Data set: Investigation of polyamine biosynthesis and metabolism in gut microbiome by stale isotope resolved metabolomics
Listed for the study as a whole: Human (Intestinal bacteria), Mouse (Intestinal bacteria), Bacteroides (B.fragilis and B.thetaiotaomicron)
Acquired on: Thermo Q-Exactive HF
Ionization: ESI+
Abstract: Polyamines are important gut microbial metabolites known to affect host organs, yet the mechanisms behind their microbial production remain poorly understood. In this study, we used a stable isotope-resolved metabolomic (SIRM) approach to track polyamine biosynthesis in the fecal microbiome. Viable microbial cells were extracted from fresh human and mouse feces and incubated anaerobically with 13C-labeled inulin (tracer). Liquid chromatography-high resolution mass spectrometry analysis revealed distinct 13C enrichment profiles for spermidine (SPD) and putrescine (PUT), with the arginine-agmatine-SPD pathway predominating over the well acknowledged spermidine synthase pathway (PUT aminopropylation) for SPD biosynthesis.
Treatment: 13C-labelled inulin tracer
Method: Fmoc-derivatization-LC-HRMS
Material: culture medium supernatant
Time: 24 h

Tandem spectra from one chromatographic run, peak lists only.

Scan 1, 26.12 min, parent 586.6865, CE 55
strong (>20%) at m/z 52.3368; 72.2369; 73.2918; 110.0374; 272.4386; 299.5476; 332.3312; 399.1530.

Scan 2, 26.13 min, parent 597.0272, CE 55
strong (>20%) at m/z 53.3598; 57.1429; 58.1433; 62.0909; 66.8264; 231.8902; 319.8940; 399.6235.

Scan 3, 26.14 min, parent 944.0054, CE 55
strong (>20%) at m/z 91.8591; 104.1281; 148.8586; 194.1890; 336.3426; 347.3419; 501.5464.

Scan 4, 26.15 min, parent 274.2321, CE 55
strong (>20%) at m/z 52.6571; 53.0726; 60.4118; 65.0589; 67.7122; 78.8581; 97.4851; 142.3370.

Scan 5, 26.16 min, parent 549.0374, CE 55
strong (>20%) at m/z 55.8898; 56.9532; 79.9882; 132.1090; 331.8027; 439.4841.

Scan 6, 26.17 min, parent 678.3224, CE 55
strong (>20%) at m/z 92.0640; 133.8360; 148.8566; 170.1476; 508.2775.

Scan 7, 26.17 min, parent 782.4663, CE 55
strong (>20%) at m/z 58.5627; 60.4422; 63.8651; 98.2697; 122.9207; 165.3711; 180.5872.

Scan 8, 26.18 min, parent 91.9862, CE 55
strong (>20%) at m/z 54.8880; 56.1726; 70.1485; 71.1229; 76.3326.

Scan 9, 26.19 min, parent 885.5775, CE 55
strong (>20%) at m/z 151.1940; 183.9582; 352.7547; 353.2318; 578.4949.

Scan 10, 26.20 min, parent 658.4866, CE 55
strong (>20%) at m/z 90.5994; 99.6487; 227.6784; 276.3758; 404.5236.

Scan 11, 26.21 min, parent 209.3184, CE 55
strong (>20%) at m/z 50.0516; 53.9872; 104.8746; 168.0435.

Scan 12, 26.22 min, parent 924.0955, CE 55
strong (>20%) at m/z 67.7483; 77.3479; 97.2849; 123.9496; 141.4741; 144.6662; 199.5305; 209.0230; 256.6770; 829.8154.

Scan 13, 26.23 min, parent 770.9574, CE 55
strong (>20%) at m/z 76.0768; 245.2908; 358.4345; 399.8568; 428.2396.

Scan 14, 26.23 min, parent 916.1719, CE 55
strong (>20%) at m/z 110.9926; 180.8538; 243.0337; 392.8399; 410.0452; 461.1225; 650.3440; 813.9725; 828.6356.

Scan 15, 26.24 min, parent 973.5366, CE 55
strong (>20%) at m/z 260.2083; 272.9265; 278.3340; 281.7324; 561.3317.

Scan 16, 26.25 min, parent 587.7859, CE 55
strong (>20%) at m/z 79.0212; 153.1255; 200.2254; 280.7228; 303.9379; 511.7953.

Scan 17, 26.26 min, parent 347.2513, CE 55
strong (>20%) at m/z 55.6058; 90.1644; 90.5038; 110.0852; 188.6757; 193.5375.

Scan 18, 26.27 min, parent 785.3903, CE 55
strong (>20%) at m/z 65.4875; 67.3034; 70.4363; 74.5541; 98.3602; 133.3972; 133.8370; 138.2648; 152.1471; 194.9087.

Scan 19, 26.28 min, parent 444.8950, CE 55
strong (>20%) at m/z 73.0741; 87.9754; 100.0144; 108.9320; 322.7502.

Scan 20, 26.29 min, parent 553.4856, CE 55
strong (>20%) at m/z 95.8947; 127.0080; 262.9194; 313.7728; 481.5251; 500.2079.

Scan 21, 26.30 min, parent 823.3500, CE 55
strong (>20%) at m/z 84.6715; 102.6756; 107.8391; 148.2754; 291.6291; 409.2428.

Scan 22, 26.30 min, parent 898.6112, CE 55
strong (>20%) at m/z 80.9475; 141.9674; 249.7404; 342.8535; 387.6753; 406.3604; 409.9507; 575.9590.

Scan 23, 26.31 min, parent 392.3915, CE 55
strong (>20%) at m/z 51.0344; 80.9450; 99.0934; 105.0673; 163.0027; 199.9648; 244.1648.

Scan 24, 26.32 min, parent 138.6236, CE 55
strong (>20%) at m/z 52.4394; 62.4513; 67.9521; 74.8252.

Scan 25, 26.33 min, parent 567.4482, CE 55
strong (>20%) at m/z 102.9627; 107.2352; 275.4448; 338.8110; 389.0995.

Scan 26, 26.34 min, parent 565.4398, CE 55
strong (>20%) at m/z 104.1842; 158.2587; 486.0654.

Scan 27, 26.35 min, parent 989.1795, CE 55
strong (>20%) at m/z 72.7437; 80.3290; 80.7700; 103.3305; 287.5623; 297.7140; 438.0087; 490.2689.

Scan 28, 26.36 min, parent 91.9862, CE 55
strong (>20%) at m/z 50.5371; 51.0168; 61.4528; 80.8816; 84.7096; 87.3145.

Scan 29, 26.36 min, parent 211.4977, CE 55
strong (>20%) at m/z 51.5607; 73.0535; 101.7358; 108.1076; 146.3687; 166.4756.

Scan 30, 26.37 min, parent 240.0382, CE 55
strong (>20%) at m/z 61.3267; 100.3001; 148.3011; 223.4417; 235.7537.

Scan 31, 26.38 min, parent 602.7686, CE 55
strong (>20%) at m/z 79.8892; 86.9823; 98.0733; 107.0953; 218.9421.

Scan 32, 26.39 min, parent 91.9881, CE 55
strong (>20%) at m/z 50.8841; 59.8030; 68.5029.

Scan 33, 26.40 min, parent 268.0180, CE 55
strong (>20%) at m/z 54.0995; 60.1164; 73.7543; 89.7095; 116.8047; 145.5645; 148.1706; 176.7769.

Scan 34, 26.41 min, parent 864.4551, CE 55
strong (>20%) at m/z 62.0145; 74.9349; 138.1350; 184.1586; 249.2135; 259.0288; 295.8870; 341.9537; 557.1916; 754.3855.

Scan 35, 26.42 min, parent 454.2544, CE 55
strong (>20%) at m/z 60.0875; 66.0051; 109.0055; 132.1477.

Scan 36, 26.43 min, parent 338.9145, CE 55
strong (>20%) at m/z 79.7846; 98.7760; 143.5118; 199.0462.

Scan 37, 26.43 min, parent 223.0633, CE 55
strong (>20%) at m/z 56.9978; 74.0154; 159.0256; 189.0148.

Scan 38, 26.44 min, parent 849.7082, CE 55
strong (>20%) at m/z 72.9453; 158.0746; 220.7534; 254.0395; 347.6864.

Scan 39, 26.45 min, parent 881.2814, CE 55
strong (>20%) at m/z 64.3623; 68.3942; 96.8566; 100.7608; 101.2819; 102.7333; 137.3042; 261.2159; 683.6100.

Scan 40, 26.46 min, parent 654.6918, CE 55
strong (>20%) at m/z 184.0124; 257.1954; 277.3277; 592.7795; 619.6159.

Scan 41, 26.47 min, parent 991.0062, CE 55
strong (>20%) at m/z 84.0926; 294.0797; 316.1355; 417.5078; 485.2437; 519.6595.

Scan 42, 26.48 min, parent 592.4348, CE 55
strong (>20%) at m/z 53.9499; 285.2740; 348.6739; 500.5100.

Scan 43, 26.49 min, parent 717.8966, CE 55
strong (>20%) at m/z 78.9881; 92.0003; 94.8576; 305.1231; 439.9029; 605.6812; 629.0412.

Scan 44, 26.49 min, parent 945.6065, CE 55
strong (>20%) at m/z 185.0714; 202.1852; 239.1668; 268.0740; 339.3666; 452.2793.

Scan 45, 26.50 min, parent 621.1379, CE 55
strong (>20%) at m/z 53.3349; 60.7514; 67.9134; 120.6630; 147.9772; 251.4030; 313.2433.

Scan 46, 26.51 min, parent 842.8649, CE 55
strong (>20%) at m/z 90.0168; 279.3403; 316.0657; 334.7298; 512.7397; 601.8985; 782.1270.

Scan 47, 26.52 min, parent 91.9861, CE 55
strong (>20%) at m/z 57.3549; 57.9024; 59.8285; 77.3264.

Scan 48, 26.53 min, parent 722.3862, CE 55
strong (>20%) at m/z 50.6004; 60.2701; 60.5145; 65.2798; 78.4479; 95.0385; 120.9657; 377.8094.

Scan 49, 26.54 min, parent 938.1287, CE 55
strong (>20%) at m/z 94.1271; 96.0275; 135.8660; 286.6909; 466.2802; 536.8021; 621.9145.

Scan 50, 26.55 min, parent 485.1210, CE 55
strong (>20%) at m/z 64.9600; 65.9644; 94.1274; 118.9519; 269.0334.

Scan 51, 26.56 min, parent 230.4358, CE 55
strong (>20%) at m/z 54.6368; 57.0642; 58.8598; 65.1312; 119.8623; 177.1840; 193.3245; 222.7197.

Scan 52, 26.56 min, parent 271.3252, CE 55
strong (>20%) at m/z 54.3641; 59.8198; 64.8182; 89.5961; 121.1708; 154.8115; 172.5021; 179.9817; 236.7496; 254.4291.

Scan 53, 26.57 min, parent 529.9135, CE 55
strong (>20%) at m/z 56.2133; 59.0593; 62.4649; 74.2978; 77.0306; 84.5556; 102.3550; 156.9603; 160.3909; 161.3993; 173.2887; 177.3198; 195.7382; 273.4858.

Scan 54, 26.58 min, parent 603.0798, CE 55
strong (>20%) at m/z 54.0297; 56.0574; 200.9122; 434.9228; 565.2361.

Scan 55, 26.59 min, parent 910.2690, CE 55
strong (>20%) at m/z 107.1461; 115.0698; 131.0656; 152.9183; 234.1520; 315.2675; 628.9417; 704.8378.

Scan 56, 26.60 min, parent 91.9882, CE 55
strong (>20%) at m/z 55.7211; 62.2442; 63.2078; 65.9493; 82.9603; 85.2260; 85.6657.

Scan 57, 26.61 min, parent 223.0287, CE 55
strong (>20%) at m/z 99.9484; 113.0362; 170.9232; 173.1707.

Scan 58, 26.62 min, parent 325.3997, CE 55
strong (>20%) at m/z 62.9403; 123.7398; 149.6914; 253.6143.

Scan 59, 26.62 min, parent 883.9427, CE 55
strong (>20%) at m/z 69.9541; 74.0515; 78.9938; 142.8473; 175.8535; 176.2232; 501.7634; 541.8041; 737.7894.

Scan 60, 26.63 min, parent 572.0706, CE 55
strong (>20%) at m/z 51.1026; 55.6688; 64.6797; 74.1371; 136.9415; 192.3040; 288.3183; 395.5118; 415.7508.

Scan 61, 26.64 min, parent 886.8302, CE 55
strong (>20%) at m/z 67.5990; 67.6471; 81.5629; 84.4999; 84.7802; 88.9990; 121.5980; 128.6705; 165.5067; 210.2440; 409.6964.

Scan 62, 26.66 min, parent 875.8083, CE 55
strong (>20%) at m/z 66.5123; 69.5623; 99.6495; 217.9785; 226.4438.

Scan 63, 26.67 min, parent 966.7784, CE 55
strong (>20%) at m/z 217.1613; 318.3109; 335.3417; 496.8690; 669.6314.

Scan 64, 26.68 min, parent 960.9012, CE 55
strong (>20%) at m/z 90.4086; 249.3556; 487.1456; 634.8710.

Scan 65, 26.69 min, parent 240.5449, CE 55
strong (>20%) at m/z 59.9242; 77.0569; 104.0322; 217.1493.

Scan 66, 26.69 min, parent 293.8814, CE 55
strong (>20%) at m/z 51.0538; 60.9385; 63.7384; 69.7489; 76.5481; 104.5054; 148.7982; 187.5036; 189.6161.

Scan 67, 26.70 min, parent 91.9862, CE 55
strong (>20%) at m/z 53.3638; 79.1304; 82.6057; 84.1805.

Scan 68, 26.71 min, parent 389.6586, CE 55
strong (>20%) at m/z 51.5690; 60.1332; 61.8963; 91.9868; 129.2527.

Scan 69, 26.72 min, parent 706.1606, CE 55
strong (>20%) at m/z 53.8171; 54.3805; 60.7807; 70.7743; 86.5162; 93.0592; 271.5347; 288.8310; 328.9269; 391.6066.

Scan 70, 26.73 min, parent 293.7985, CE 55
strong (>20%) at m/z 53.5940; 64.9632; 97.9291; 162.1459.

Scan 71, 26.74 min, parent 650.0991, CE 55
strong (>20%) at m/z 94.1033; 97.9323; 103.0043; 225.0385.

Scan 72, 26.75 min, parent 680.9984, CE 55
strong (>20%) at m/z 56.9944; 171.2047; 522.2648; 557.1699; 599.6606.

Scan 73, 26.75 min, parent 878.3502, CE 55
strong (>20%) at m/z 67.5554; 97.1622; 225.5301; 528.9461.

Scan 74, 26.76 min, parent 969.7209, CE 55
strong (>20%) at m/z 133.8893; 412.6862; 497.9490; 836.4126.

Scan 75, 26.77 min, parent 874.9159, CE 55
strong (>20%) at m/z 67.0652; 177.9639; 407.1135; 596.8705; 687.2881; 713.6523.

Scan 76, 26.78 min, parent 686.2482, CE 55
strong (>20%) at m/z 167.1481; 245.0685; 266.1811; 377.7850; 636.5131.

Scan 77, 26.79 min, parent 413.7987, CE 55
strong (>20%) at m/z 55.0770; 195.7694; 335.0407; 377.1109.

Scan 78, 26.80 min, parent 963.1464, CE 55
strong (>20%) at m/z 67.1229; 73.6521; 121.3386; 764.5513.

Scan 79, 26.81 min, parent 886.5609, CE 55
strong (>20%) at m/z 63.8670; 77.3840; 111.3125; 157.3035; 209.7296; 221.1129; 285.9741; 335.5219; 392.1313.

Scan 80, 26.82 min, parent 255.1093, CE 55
strong (>20%) at m/z 51.0489; 53.9468; 58.9518; 135.9757; 169.0748; 173.0886.

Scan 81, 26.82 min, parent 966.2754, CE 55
strong (>20%) at m/z 380.9811; 382.9909; 450.8771; 535.7433; 597.0789.

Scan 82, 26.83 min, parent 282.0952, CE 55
strong (>20%) at m/z 56.8829; 57.4961; 71.2849; 72.1896; 74.3099; 83.5845; 94.5576; 136.4295; 165.0481; 208.1155.

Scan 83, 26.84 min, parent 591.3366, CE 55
strong (>20%) at m/z 58.2865; 59.7235; 61.5660; 92.3478; 98.6028; 116.7841; 188.8451; 240.5780; 337.8174.

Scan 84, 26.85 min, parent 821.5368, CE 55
strong (>20%) at m/z 66.0343; 347.8844; 379.3616; 568.1339; 705.6746.

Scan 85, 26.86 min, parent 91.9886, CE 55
strong (>20%) at m/z 59.4641; 76.5909; 86.0666; 86.5060.

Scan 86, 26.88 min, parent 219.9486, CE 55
strong (>20%) at m/z 54.9258; 63.7301; 75.1660; 169.8892; 202.0589.

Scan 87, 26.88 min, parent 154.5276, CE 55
strong (>20%) at m/z 70.8048; 74.4106; 74.7106; 76.8572; 104.7309.

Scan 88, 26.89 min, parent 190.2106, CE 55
strong (>20%) at m/z 56.9558; 58.0284; 75.9174; 126.8493.

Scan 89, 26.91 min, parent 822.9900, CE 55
strong (>20%) at m/z 373.4542; 439.5200; 630.2520; 715.7714.

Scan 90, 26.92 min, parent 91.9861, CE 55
strong (>20%) at m/z 50.7044; 50.8217; 68.1940; 84.0481.

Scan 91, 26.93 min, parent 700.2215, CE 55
strong (>20%) at m/z 291.0351; 330.8924; 332.2559; 657.2107.
